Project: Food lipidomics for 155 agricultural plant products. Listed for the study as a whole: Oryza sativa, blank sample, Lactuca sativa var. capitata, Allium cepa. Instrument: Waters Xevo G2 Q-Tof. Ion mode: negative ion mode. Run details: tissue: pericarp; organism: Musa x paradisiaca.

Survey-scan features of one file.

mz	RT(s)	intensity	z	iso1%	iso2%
221.839	325	2.0e2	-	-	-
142.882	325	4.2e2	-	-	-
883.616	325	3.6e2	-	-	-
945.625	325	2.3e2	-	-	-
841.617	325	7.4e2	-	-	-
856.607	325	6.8e2	1	70	-
924.611	325	3.0e2	-	-	-
938.658	326	8.1e2	1	40	-
922.627	326	7.5e2	-	-	-
101.935	326	4.2e2	-	-	-
968.538	326	3.4e2	-	-	-
698.491	326	2.8e2	-	-	-
922.614	326	7.1e2	-	-	-
697.464	326	5.5e2	-	-	-
1004.647	326	3.4e2	-	-	-
958.678	327	3.7e2	-	-	-
911.668	327	1.9e2	-	-	-
923.642	327	6.1e2	-	-	-
986.639	327	5.7e2	-	-	-
134.035	327	2.7e2	-	-	-
844.692	328	8.2e2	1	58	-
322.710	328	5.8e2	-	-	-
878.627	328	2.3e2	-	-	-
812.628	329	6.7e2	-	-	-
826.680	329	3.9e2	-	-	-
121.040	329	3.5e2	-	-	-
913.679	329	2.6e2	-	-	-
144.880	329	4.9e2	-	-	-
148.056	329	4.3e2	-	-	-
942.713	330	8.0e2	-	-	-
955.647	330	7.6e2	-	-	-
322.717	330	5.9e2	-	-	-
1037.538	330	2.4e2	-	-	-
905.692	331	5.7e2	-	-	-
1073.702	331	3.0e2	-	-	-
650.416	332	7.8e2	-	-	-
970.664	332	4.2e2	-	-	-
691.437	332	2.3e2	-	-	-
133.016	333	4.8e2	-	-	-
699.489	333	1.8e2	-	-	-
102.934	334	3.4e2	-	-	-
699.500	334	3.3e2	-	-	-
1005.710	335	4.7e2	1	94	-
986.657	336	4.7e2	1	56	-
734.464	336	2.0e2	-	-	-
731.614	337	5.8e2	-	-	-
674.584	337	4.6e2	-	-	-
889.676	337	6.4e2	-	-	-
199.807	337	3.8e2	-	-	-
796.587	337	3.3e2	-	-	-
159.977	337	2.6e2	-	-	-
121.039	337	2.4e2	-	-	-
704.600	337	5.6e2	1	47	55
144.882	337	5.0e2	-	-	-
890.660	337	2.1e2	-	-	-
800.617	337	5.8e2	-	-	-
701.605	337	5.3e2	-	-	-
197.809	337	5.0e2	-	-	-
886.635	337	4.0e2	-	-	-
655.583	337	3.1e2	-	-	-
831.612	337	1.9e2	-	-	-
195.810	338	7.8e2	-	-	-
810.591	338	5.1e2	-	-	-
732.613	338	3.9e2	-	-	-
802.549	338	2.4e2	-	-	-
843.625	338	5.2e2	-	-	-
698.476	338	5.2e2	1	46	-
691.434	338	3.9e2	-	-	-
715.621	338	3.2e2	-	-	-
101.931	338	2.4e2	-	-	-
324.706	338	2.2e2	-	-	-
756.448	338	2.0e2	-	-	-
299.198	338	6.2e2	-	-	-
828.596	338	5.7e2	-	-	-
950.727	338	4.6e2	-	-	-
134.895	338	3.0e2	-	-	-
150.066	338	2.0e2	-	-	-
485.273	338	1.9e2	-	-	-
899.633	339	6.3e2	-	-	-
159.974	339	4.8e2	-	-	-
219.845	339	4.6e2	-	-	-
863.654	339	3.2e2	-	-	-
654.584	339	2.4e2	-	-	-
714.624	339	7.5e2	-	-	-
670.449	339	6.1e2	-	-	-
299.205	339	4.6e2	-	-	-
951.718	339	4.3e2	-	-	-
320.717	339	4.3e2	-	-	-
925.665	339	2.0e2	-	-	-
886.648	339	7.9e2	-	-	-
1053.720	339	4.7e2	-	-	-
727.616	339	3.5e2	-	-	-
769.421	339	2.8e2	-	-	-
739.454	339	2.4e2	-	-	-
887.680	340	5.6e2	-	-	-
855.646	340	2.7e2	-	-	-
716.594	340	2.5e2	-	-	-
799.617	340	7.0e2	-	-	-
1054.747	340	5.6e2	-	-	-
896.666	340	3.5e2	-	-	-
694.449	340	3.6e2	-	-	-
897.645	340	3.3e2	-	-	-
838.679	341	6.1e2	1	44	-
937.646	341	2.9e2	-	-	-
799.599	341	4.2e2	-	-	-
219.848	341	1.9e2	-	-	-
844.643	342	6.2e2	-	-	-
743.616	342	2.9e2	-	-	-
904.702	342	7.4e2	-	-	-
693.450	342	7.1e2	-	-	-
324.715	342	5.3e2	-	-	-
978.747	342	5.1e2	-	-	-
195.812	342	3.6e2	-	-	-
697.476	342	6.5e2	-	-	-
670.443	342	5.3e2	-	-	-
921.706	342	5.2e2	1	61	-
895.682	342	4.3e2	-	-	-
1000.662	342	3.8e2	-	-	-
856.605	342	2.8e2	-	-	-
833.628	342	2.4e2	-	-	-
1018.675	342	2.3e2	-	-	-
133.015	343	3.4e2	-	-	-
320.719	343	5.1e2	-	-	-
1025.730	343	2.3e2	-	-	-
109.041	343	7.6e2	-	-	-
899.637	343	4.8e2	-	-	-
797.602	343	4.4e2	-	-	-
910.684	343	3.8e2	-	-	-
855.641	343	2.6e2	-	-	-
935.695	343	6.2e2	-	-	-
130.039	343	5.9e2	-	-	-
693.443	343	5.6e2	-	-	-
106.042	343	4.8e2	-	-	-
696.474	343	3.1e2	-	-	-
802.574	343	2.9e2	-	-	-
485.286	344	3.0e2	-	-	-
960.723	344	2.6e2	-	-	-
930.719	345	6.6e2	-	-	-
892.596	345	3.9e2	-	-	-
831.642	345	3.3e2	1	39	-
924.568	345	3.0e2	-	-	-
892.611	346	5.0e2	-	-	-
887.628	346	5.0e2	-	-	-
1013.590	346	4.2e2	-	-	-
123.057	346	2.4e2	-	-	-
1086.739	346	2.3e2	-	-	-
136.053	346	1.9e2	-	-	-
984.700	347	6.5e2	1	60	-
1063.700	347	6.2e2	1	62	-
923.590	347	3.7e2	-	-	-
1048.554	347	2.4e2	-	-	-
859.635	350	8.1e2	-	-	-
106.041	350	5.3e2	-	-	-
320.712	350	4.2e2	-	-	-
910.590	350	5.3e2	-	-	-
1002.735	350	3.7e2	-	-	-
861.629	350	3.4e2	-	-	-
566.438	350	3.2e2	-	-	-
696.468	350	2.7e2	-	-	-
557.452	350	5.1e2	-	-	-
1030.674	350	5.1e2	-	-	-
673.481	350	3.7e2	-	-	-
485.277	350	2.7e2	-	-	-
814.620	350	7.9e2	-	-	-
1080.745	350	4.2e2	-	-	-
982.706	350	3.6e2	-	-	-
896.658	351	4.0e2	-	-	-
322.709	351	3.2e2	-	-	-
1071.712	351	2.4e2	-	-	-
912.538	351	3.3e2	-	-	-
696.476	351	3.2e2	-	-	-
800.622	352	2.4e2	-	-	-
847.635	352	6.1e2	-	-	-
715.611	352	5.3e2	1	62	-
101.933	352	5.3e2	-	-	-
1007.727	352	5.0e2	-	-	-
1079.731	352	4.6e2	-	-	-
694.461	352	2.5e2	-	-	-
898.633	352	7.2e2	-	-	-
802.555	352	2.8e2	-	-	-
691.426	352	2.5e2	-	-	-
766.665	352	2.7e2	-	-	-
144.924	352	2.5e2	-	-	-
1002.750	352	2.5e2	-	-	-
672.459	353	6.4e2	1	60	-
688.602	353	4.2e2	-	-	-
674.482	353	2.7e2	-	-	-
123.054	353	2.4e2	-	-	-
563.503	353	2.0e2	-	-	-
505.448	353	3.9e2	-	-	-
874.657	353	3.5e2	-	-	-
121.038	353	3.3e2	-	-	-
148.052	353	2.2e2	-	-	-
781.602	354	2.5e2	-	-	-
670.441	355	7.7e2	-	-	-
895.654	355	6.4e2	-	-	-
853.690	355	3.9e2	-	-	-
1055.744	355	4.4e2	-	-	-
895.671	356	7.7e2	-	-	-
891.680	356	5.5e2	-	-	-
1012.676	356	7.8e2	1	87	-
950.661	356	7.6e2	-	-	-
908.692	356	6.8e2	-	-	-
935.717	356	6.6e2	-	-	-
891.667	356	6.4e2	-	-	-
942.721	356	1.9e2	-	-	-
872.720	357	4.7e2	-	-	-
859.644	357	4.6e2	-	-	-
1029.749	357	4.1e2	-	-	-
693.456	358	5.1e2	-	-	-
937.707	358	4.5e2	-	-	-
936.709	358	4.1e2	-	-	-
299.200	358	6.8e2	-	-	-
1090.728	358	3.1e2	-	-	-
142.881	358	3.0e2	-	-	-
107.024	358	2.5e2	-	-	-
935.631	358	1.9e2	-	-	-
1033.704	358	1.9e2	-	-	-
122.036	358	1.8e2	-	-	-
318.718	359	3.0e2	-	-	-
137.009	359	3.0e2	-	-	-
906.611	359	2.3e2	-	-	-
130.044	359	2.0e2	-	-	-
837.625	359	6.3e2	-	-	-
1099.745	359	6.2e2	-	-	-
912.634	359	5.1e2	-	-	-
936.601	359	2.5e2	-	-	-
930.726	360	7.5e2	-	-	-
920.695	360	7.5e2	-	-	-
921.685	360	4.1e2	-	-	-
978.744	360	3.9e2	-	-	-
947.710	360	5.9e2	-	-	-
862.637	360	4.9e2	-	-	-
890.652	360	4.9e2	-	-	-
926.565	360	4.3e2	-	-	-
922.689	360	4.1e2	-	-	-
110.027	360	2.0e2	-	-	-
158.895	360	1.9e2	-	-	-
836.630	361	4.0e2	-	-	-
889.628	362	4.7e2	-	-	-
984.727	362	4.4e2	-	-	-
696.462	362	2.4e2	-	-	-
437.437	363	4.7e2	-	-	-
895.618	363	4.0e2	-	-	-
938.568	363	3.5e2	-	-	-
825.631	363	2.8e2	-	-	-
106.039	363	2.1e2	-	-	-
924.597	364	6.3e2	-	-	-
927.551	364	5.3e2	-	-	-
697.491	364	4.4e2	-	-	-
894.618	365	6.8e2	1	83	-
299.196	365	6.6e2	-	-	-
553.442	366	3.7e2	-	-	-
142.878	366	3.1e2	-	-	-
102.935	366	2.4e2	-	-	-
703.610	366	7.7e2	1	62	-
195.811	366	4.4e2	-	-	-
322.713	366	2.3e2	-	-	-
882.656	367	4.7e2	-	-	-
697.644	367	4.2e2	-	-	-
699.506	367	2.4e2	-	-	-
670.456	368	5.0e2	-	-	-
734.624	368	4.6e2	-	-	-
666.642	368	4.4e2	-	-	-
814.637	368	2.6e2	-	-	-
911.621	369	6.2e2	-	-	-
1031.748	369	5.7e2	1	46	-
856.627	369	3.9e2	-	-	-
672.466	369	7.2e2	-	-	-
870.617	369	3.7e2	-	-	-
191.024	369	2.4e2	-	-	-
764.612	370	7.8e2	-	-	-
320.715	370	4.1e2	-	-	-
899.667	370	2.9e2	-	-	-
121.039	370	2.8e2	-	-	-
673.497	370	5.3e2	-	-	-
159.972	370	3.5e2	-	-	-
914.702	370	3.1e2	-	-	-
136.055	371	3.2e2	-	-	-
877.669	371	5.5e2	-	-	-
754.645	371	3.2e2	-	-	-
148.058	371	1.8e2	-	-	-
912.683	372	4.0e2	-	-	-
762.586	372	2.9e2	-	-	-
992.745	372	2.0e2	-	-	-
130.042	372	1.8e2	-	-	-
862.681	373	5.6e2	-	-	-
224.903	373	4.7e2	-	-	-
697.481	373	5.2e2	-	-	-
902.674	373	3.4e2	-	-	-
699.491	374	6.8e2	-	-	-
219.844	374	2.4e2	-	-	-
825.695	374	6.4e2	-	-	-
199.807	374	4.5e2	-	-	-
929.683	374	2.0e2	-	-	-
825.707	374	4.3e2	-	-	-
938.631	374	3.4e2	-	-	-
972.624	374	3.0e2	-	-	-
871.645	374	2.1e2	-	-	-
299.202	375	6.7e2	-	-	-
517.459	375	5.8e2	-	-	-
1092.737	375	4.3e2	-	-	-
920.626	375	2.3e2	-	-	-
875.664	375	6.0e2	-	-	-
901.667	375	4.7e2	-	-	-
696.476	375	4.4e2	-	-	-
1119.756	375	3.0e2	-	-	-
944.751	375	3.2e2	-	-	-
903.637	376	5.3e2	-	-	-
898.598	377	4.7e2	-	-	-
899.641	377	4.2e2	-	-	-
878.665	377	3.9e2	-	-	-
142.882	377	3.8e2	-	-	-
1091.727	377	3.6e2	-	-	-
1093.742	377	4.7e2	-	-	-
130.039	377	2.6e2	-	-	-
712.655	378	3.6e2	-	-	-
960.603	378	1.9e2	-	-	-
144.881	379	4.3e2	-	-	-
871.673	379	3.7e2	-	-	-
887.671	379	3.4e2	-	-	-
197.807	379	6.4e2	-	-	-
322.717	380	4.7e2	-	-	-
916.703	380	2.0e2	-	-	-
199.803	380	2.0e2	-	-	-
532.494	380	6.4e2	-	-	-
673.478	380	3.4e2	-	-	-
941.574	380	2.8e2	-	-	-
159.974	380	2.5e2	-	-	-
908.648	381	4.6e2	-	-	-
884.650	381	3.2e2	-	-	-
680.656	381	2.8e2	-	-	-
532.480	381	5.3e2	-	-	-
980.761	381	2.5e2	-	-	-
160.844	381	2.2e2	-	-	-
757.678	382	6.7e2	-	-	-
1057.745	382	4.2e2	-	-	-
885.672	382	6.8e2	-	-	-
718.627	382	4.6e2	-	-	-
914.669	382	3.7e2	-	-	-
734.464	382	3.0e2	-	-	-
674.492	382	3.0e2	-	-	-
710.677	382	3.9e2	-	-	-
904.667	382	2.3e2	-	-	-
710.666	382	7.1e2	1	44	-
257.813	382	2.8e2	-	-	-
1074.754	382	2.7e2	-	-	-
320.712	383	3.1e2	-	-	-
749.636	383	2.5e2	-	-	-
997.604	383	2.0e2	-	-	-
774.666	383	4.9e2	-	-	-
728.679	383	3.6e2	-	-	-
148.052	383	3.5e2	-	-	-
872.649	383	2.0e2	-	-	-
940.604	383	1.9e2	-	-	-
898.677	383	6.5e2	-	-	-
670.449	383	4.6e2	-	-	-
144.881	383	4.4e2	-	-	-
718.638	383	4.2e2	-	-	-
871.657	383	4.0e2	-	-	-
915.695	383	3.9e2	-	-	-
1199.850	383	3.5e2	-	-	-
672.480	383	6.8e2	-	-	-
182.837	383	4.4e2	-	-	-
1069.765	383	4.0e2	-	-	-
853.661	383	3.8e2	-	-	-
912.693	383	2.0e2	-	-	-
828.646	384	7.9e2	-	-	-
199.801	384	3.7e2	-	-	-
219.846	384	3.4e2	-	-	-
827.631	384	3.3e2	-	-	-
843.666	384	2.4e2	-	-	-
1063.698	384	1.9e2	-	-	-
697.485	384	4.6e2	-	-	-
673.467	384	3.9e2	-	-	-
747.648	384	6.6e2	-	-	-
842.649	384	6.0e2	-	-	-
695.469	384	5.5e2	1	39	-
322.718	384	2.9e2	-	-	-
1075.745	384	2.2e2	-	-	-
197.806	384	6.5e2	-	-	-
1105.712	384	3.0e2	-	-	-
1090.742	384	2.4e2	-	-	-
672.467	385	6.0e2	-	-	-
1041.739	385	3.0e2	-	-	-
1068.750	385	6.3e2	-	-	-
324.720	385	2.0e2	-	-	-
916.697	385	1.8e2	-	-	-
219.839	386	6.1e2	-	-	-
670.460	386	5.7e2	-	-	-
146.879	386	4.6e2	-	-	-
938.626	386	1.8e2	-	-	-
734.442	387	4.6e2	-	-	-
699.494	387	2.4e2	-	-	-
863.640	388	4.1e2	-	-	-
136.050	388	3.0e2	-	-	-
691.431	388	3.2e2	-	-	-
925.702	388	2.7e2	-	-	-
756.443	388	5.4e2	-	-	-
852.641	388	4.7e2	-	-	-
